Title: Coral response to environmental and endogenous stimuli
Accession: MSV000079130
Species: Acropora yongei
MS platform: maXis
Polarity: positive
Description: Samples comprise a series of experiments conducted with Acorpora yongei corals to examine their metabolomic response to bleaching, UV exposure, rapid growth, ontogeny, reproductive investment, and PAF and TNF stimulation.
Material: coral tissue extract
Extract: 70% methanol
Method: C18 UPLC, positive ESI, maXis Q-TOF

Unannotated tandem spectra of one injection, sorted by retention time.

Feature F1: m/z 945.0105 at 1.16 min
strong (>30%): 614.7657 696.7974 769.7316 942.0301 942.8610
medium (5-30%): 601.1490 927.0638

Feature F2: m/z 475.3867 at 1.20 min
strong (>30%): 133.0517 207.0682 208.0655 223.0654 225.0671 473.3241
medium (5-30%): 160.0048 200.0662 232.9584 265.8920 310.9301 320.8656 395.3553 413.2695

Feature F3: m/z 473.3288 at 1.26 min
strong (>30%): 149.0448 200.0635 207.0708 223.0663 473.3236
medium (5-30%): 208.0684 225.0811 295.1987 319.1530 329.9334 334.8643 355.1862 358.9015 424.4002

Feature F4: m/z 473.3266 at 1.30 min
strong (>30%): 133.0506 149.0445 200.0651 207.0704 223.0655 357.8806
medium (5-30%): 224.0667 312.3845 335.9834 337.2175 344.8470 353.8822 390.3613 469.3592

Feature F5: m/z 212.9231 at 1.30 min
strong (>30%): 88.9531 106.9638 115.9704 124.9744 127.9409 133.9787 142.9843
medium (5-30%): 116.9317 120.9418 134.9796 141.9672 154.9615 194.9108 212.9236

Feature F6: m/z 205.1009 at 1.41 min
strong (>30%): 118.0661 132.0815 164.9716
medium (5-30%): 97.9611 118.9325 119.0714 128.9680 130.0711 133.9851 143.0723 146.0599 163.9600 165.9793 173.9334

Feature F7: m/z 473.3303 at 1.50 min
strong (>30%): 149.0483 200.0614 207.0683 223.0668 233.0282 305.3372 324.9065 393.4542 413.2754
medium (5-30%): 250.9122 357.8581 369.8535 378.3990 379.9025

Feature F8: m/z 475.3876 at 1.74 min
strong (>30%): 200.0620 223.0630 225.0810 473.3124
medium (5-30%): 149.0507 151.0425 167.0596 202.0610 207.0662 209.0703 291.1302 357.8730 359.2523 406.8617

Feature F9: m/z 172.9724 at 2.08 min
strong (>30%): 106.9639 116.9341 124.9765 133.9804 134.9437 138.9535 156.9649
medium (5-30%): 109.9520 110.0125 131.9518 134.9750 145.9572 152.9524 154.9664

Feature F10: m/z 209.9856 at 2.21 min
strong (>30%): 97.9593 115.9696 116.9343 124.9742 133.9797 140.9615 142.9844 158.9691
medium (5-30%): 106.9669 111.9581 133.9550 145.9403 154.9638 172.9672

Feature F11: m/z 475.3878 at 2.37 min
strong (>30%): 200.0606 207.0704 223.0664 224.0665 473.3307
medium (5-30%): 133.0519 149.0459 202.0600 298.9065 330.1684 331.8702 343.8240 381.3817 393.0751

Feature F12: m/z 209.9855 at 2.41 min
strong (>30%): 97.9611 106.9650 115.9720 124.9737 133.9810 134.9465 158.9677
medium (5-30%): 95.0889 98.9583 120.9537 122.9498 143.9246 168.9614 170.9490

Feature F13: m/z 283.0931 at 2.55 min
strong (>30%): 136.0626 244.9165
medium (5-30%): 91.0648 133.9804 215.8823 221.9205 224.8966 231.1124 232.9555 233.8950 245.0676 252.9055 260.9182 281.1758

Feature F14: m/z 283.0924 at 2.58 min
strong (>30%): 136.0632
medium (5-30%): 109.0690 132.9825 137.0629 137.0966 157.0574 187.8982 221.9207 226.8810 230.9275 244.9310 245.9031 247.9389 260.9359

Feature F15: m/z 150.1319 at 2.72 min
strong (>30%): 106.0659 116.9341 134.0964 135.1047 150.1293
medium (5-30%): 120.0825 121.0842 122.0585 123.1007 124.0187 134.9404 136.1062 136.9359 137.1106

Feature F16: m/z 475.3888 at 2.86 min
strong (>30%): 207.0722 223.0633
medium (5-30%): 120.0638 200.0651 201.8989 222.1252 224.0659 225.0603 226.0755 269.1277 273.8561 358.1182 379.8641 473.3224

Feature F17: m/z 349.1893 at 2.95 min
strong (>30%): 349.1841
medium (5-30%): 103.0603 176.0975 205.0100 227.9526 238.0128 252.9213 269.9249 284.8690 285.3529 289.8992 328.8467 329.8796 340.8933

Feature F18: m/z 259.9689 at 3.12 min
strong (>30%): 198.9235 200.9287 218.9389
medium (5-30%): 89.9516 134.9801 141.9459 142.9836 176.8959 182.8800 183.9581 194.9107 234.9357 238.9456 254.9601

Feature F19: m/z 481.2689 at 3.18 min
strong (>30%): 211.0666 295.8526 330.8528 331.1750 335.3166 362.3790 364.1390 367.8740 378.8680 387.8651 400.8631 404.9176 409.8704 461.2292

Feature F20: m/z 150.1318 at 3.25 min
strong (>30%): 134.0988 135.1047 136.1091
medium (5-30%): 88.0124 90.9786 93.0718 106.0687 107.0737 108.0862 120.0842 122.0982 134.9461 144.0402 150.1321

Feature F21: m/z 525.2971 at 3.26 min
strong (>30%): 183.1575 296.2053 351.0021 354.8755 377.1732 398.3370 417.8502 429.7433 444.9630 447.3043 448.9895 454.2804 457.3737 472.1925

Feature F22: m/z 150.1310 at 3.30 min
strong (>30%): 134.0969 135.1057
medium (5-30%): 91.0419 102.9531 106.0658 108.0841 116.9343 117.0581 119.0778 120.0828 124.9934 136.0638 136.1047 150.1314

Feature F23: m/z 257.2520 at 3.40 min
strong (>30%): 158.9306 200.9232 216.9234 236.9515
medium (5-30%): 115.9692 124.9748 127.0086 173.9413 194.9152 198.9144 212.9212 234.9411 238.9440 254.9622

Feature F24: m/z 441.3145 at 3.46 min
strong (>30%): 116.0717 185.1651 213.1588
medium (5-30%): 97.0687 184.9391 186.1645 214.1630 229.1570 261.9186 274.8546 281.9138 314.9927 381.8287 410.7123

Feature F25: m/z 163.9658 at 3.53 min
strong (>30%): 88.9556 97.9596 106.9642 115.9703 133.9798 142.9849
medium (5-30%): 97.9925 98.9636 116.9678 117.9772 134.9464 143.9851 146.9687 154.9565

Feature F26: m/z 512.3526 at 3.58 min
strong (>30%): 171.1158 229.1548 284.1982
medium (5-30%): 116.0763 143.1197 169.1012 227.1869 304.9479 343.8575 351.8637 372.8911 417.8418 432.8345 446.0884

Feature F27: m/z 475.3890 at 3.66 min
strong (>30%): 207.0709 223.0650 473.3198
medium (5-30%): 104.0790 149.0441 160.9920 200.0658 208.0667 209.0676 224.0608 225.0815 349.8694 355.1303 473.1744

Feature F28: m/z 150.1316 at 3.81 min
strong (>30%): 134.0967 135.1050 150.1284
medium (5-30%): 103.0562 104.9029 107.0788 108.0842 118.0709 120.0832 121.0886 122.1003 133.0881 134.9543 136.1110

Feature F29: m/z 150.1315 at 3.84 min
strong (>30%): 134.0970 135.1056
medium (5-30%): 88.0179 106.0705 108.0778 115.0607 116.9348 118.9305 120.0817 134.1209 134.9496 136.1106 136.9768 150.1292

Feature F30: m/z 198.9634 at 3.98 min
strong (>30%): 122.9496 138.9524 140.9604 156.9648 158.9723 174.9740 176.9809
medium (5-30%): 116.9341 120.9540 150.9567 150.9713 161.9579 168.9682 177.9853

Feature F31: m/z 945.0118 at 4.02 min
strong (>30%): 554.2861 662.7670 694.7136 705.3022 793.2141 799.1553 832.7391 876.9161 911.7129
medium (5-30%): 107.9702

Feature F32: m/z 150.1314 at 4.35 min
strong (>30%): 134.0966 135.1057
medium (5-30%): 100.9558 101.9600 106.0617 107.0761 117.0710 120.0818 133.0857 134.9415 136.1087 150.1292
weak (<5%): 116.9300 135.0651

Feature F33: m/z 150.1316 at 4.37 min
strong (>30%): 134.0981 135.1054
medium (5-30%): 88.9522 106.0701 107.0871 108.0820 116.0613 118.0638 120.0832 120.9420 133.0951 136.1083 138.9719 150.1299

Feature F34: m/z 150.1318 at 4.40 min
strong (>30%): 134.0979 135.1057
medium (5-30%): 97.0729 104.0546 106.0713 118.0641 120.0823 121.0888 122.0697 125.0005 134.8505 134.9476 136.1087 150.1285

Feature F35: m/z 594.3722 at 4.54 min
strong (>30%): 558.3455 559.3499 576.3513 577.3571
medium (5-30%): 104.1078 132.1056 252.1443 322.9619 392.8784 429.8629 456.8247 460.3705 504.7988 578.3535

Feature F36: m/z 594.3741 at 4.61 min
strong (>30%): 558.3400 576.3538 577.3559
medium (5-30%): 104.1080 132.1010 270.9724 287.1478 423.7659 458.8946 550.4143 559.3351 560.3336 578.3541 594.3677

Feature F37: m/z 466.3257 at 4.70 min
strong (>30%): 158.0821 209.1330 227.1425 319.2421 337.2526 338.2574 412.2849 413.2872
medium (5-30%): 159.1177 199.1486 211.1495 213.1642 227.1806 320.2454

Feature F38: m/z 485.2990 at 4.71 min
strong (>30%): 337.2536 412.2835 413.2917 430.2975 431.2950
medium (5-30%): 200.0481 263.1281 286.8695 294.9006 358.3969 370.8803 372.9374 388.8943 407.8744

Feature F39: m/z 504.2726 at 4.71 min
strong (>30%): 143.0340 270.9263 291.8611 292.8752 330.8817 336.8525 345.8904 376.9181 391.3454 407.3279 421.1599 427.6920 440.0439 502.4853

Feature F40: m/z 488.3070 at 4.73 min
strong (>30%): 236.9485 240.2038 268.8828 328.8827 352.8687 356.9026 363.8996 364.8645 371.8927 388.2099 394.8609 427.3289 450.0230 470.2732

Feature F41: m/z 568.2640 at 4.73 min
strong (>30%): 277.1806 351.2187
medium (5-30%): 137.0583 139.0727 184.0749 249.1865 250.1815 278.1842 279.2239 352.2198 364.2083 383.2437 431.1866 531.0381

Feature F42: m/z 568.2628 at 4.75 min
strong (>30%): 137.0619 231.1728 277.1814 351.2174
medium (5-30%): 179.1130 196.0320 249.1868 251.1993 278.1837 364.2224 383.2451 407.7939 424.9544 449.2044

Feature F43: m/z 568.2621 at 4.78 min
strong (>30%): 184.0723
medium (5-30%): 104.1047 137.0617 226.9681 259.0987 277.1779 392.8113 409.8382 421.2866 443.8134 454.0556 468.8555 503.3154 548.2776

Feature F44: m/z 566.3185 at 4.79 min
strong (>30%): 104.1096 184.0735
medium (5-30%): 288.8735 352.8988 370.8689 376.3427 378.2485 382.8918 398.9091 403.8332 436.2782 467.8176 534.2791 563.1304

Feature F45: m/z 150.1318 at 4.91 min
strong (>30%): 134.0974 135.1054
medium (5-30%): 93.0708 94.0766 97.9945 104.0628 106.0670 120.0812 122.1090 136.1091 137.1163 138.9718 148.1121 150.1290

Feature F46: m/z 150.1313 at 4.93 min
strong (>30%): 120.0818 134.0982 135.1055
medium (5-30%): 66.9298 91.0515 105.0722 107.0747 108.0799 116.9353 117.0690 118.0659 122.0990 136.1084 150.1278

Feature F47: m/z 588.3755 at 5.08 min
strong (>30%): 184.0755
medium (5-30%): 104.1060 186.0808 212.0569 220.0187 254.0054 364.9223 406.3693 449.8298 454.8582 487.2967 494.8291 496.8144 513.8182

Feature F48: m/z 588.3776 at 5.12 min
strong (>30%): 104.1102 184.0750 185.0772
medium (5-30%): 258.1245 260.0609 274.7959 277.1862 331.2628 387.2738 405.3073 427.9797 428.0703 461.8582 463.7977

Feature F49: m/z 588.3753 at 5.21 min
strong (>30%): 184.0758
medium (5-30%): 105.1110 124.9981 173.0213 185.0810 186.0778 366.8937 405.2899 405.8714 455.3288 460.8020 472.8588 476.7747 481.0515

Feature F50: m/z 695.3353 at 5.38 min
strong (>30%): 695.3249
medium (5-30%): 163.0439 264.9552 371.1103 425.0652 511.8432 517.7722 529.2145 533.3062 536.6895 537.5566 558.7937 582.7555 684.9606

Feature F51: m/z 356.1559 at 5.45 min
strong (>30%): 147.0320 156.0368 191.0395 194.0963 228.0580 275.1233 276.1319 293.0563
medium (5-30%): 131.0035 158.9972 195.1046 219.0516 311.0657 313.1481

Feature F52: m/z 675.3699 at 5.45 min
strong (>30%): 131.0895 147.1194 163.0632 163.1511 175.1489 215.1824 239.1734 241.1976 257.1947 259.2071 333.2383 351.2522
medium (5-30%): 161.1341 277.2156

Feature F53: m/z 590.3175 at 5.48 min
strong (>30%): 349.2735 405.3000 406.3013
medium (5-30%): 173.0206 175.1463 176.1531 184.0758 289.2177 331.2617 375.2819 387.2913 407.3056 418.2963 503.2718

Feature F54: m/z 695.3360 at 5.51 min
strong (>30%): 123.0058 245.1019 335.1926 356.1737 453.1823 453.8519 470.4857 542.4355 576.2878 587.1307 630.5430 635.7108 665.8502 695.3292

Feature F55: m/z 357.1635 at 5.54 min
strong (>30%): 131.0024 147.0313 156.0379 195.1046 228.0561 276.1326 293.0547 311.0654 315.1672 357.1584
medium (5-30%): 201.0065 203.0207 219.0507 237.0629

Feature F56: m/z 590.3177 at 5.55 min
strong (>30%): 106.0521 173.0210 184.0725 260.0525 331.2644 405.3004 485.2657 503.2737
medium (5-30%): 98.9859 175.1493 332.2679 387.2896 418.2955 504.2837

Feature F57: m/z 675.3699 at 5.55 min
strong (>30%): 147.1175 161.1371 163.0598 178.1344 241.1959 259.2043 351.2528
medium (5-30%): 107.0920 149.0998 159.1157 203.1538 231.2099 260.2104 656.2460

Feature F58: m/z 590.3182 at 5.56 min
strong (>30%): 173.0205 184.0736 331.2644 405.3006 503.2769
medium (5-30%): 104.1098 175.1486 185.0830 406.3050 418.2992 485.2690 486.2779 504.2864 588.3546

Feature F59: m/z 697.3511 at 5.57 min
strong (>30%): 104.1089 136.0758 137.0782 285.1987 352.1107 357.6555 370.2142 414.8335 487.8149 517.7591 554.0015 604.8010 628.3686 695.3321

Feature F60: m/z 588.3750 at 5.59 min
strong (>30%): 104.1087 184.0743
medium (5-30%): 105.1101 106.1154 185.0766 258.1123 312.1850 331.2678 332.2638 405.3013 485.2703 486.2733 503.2826 570.3641
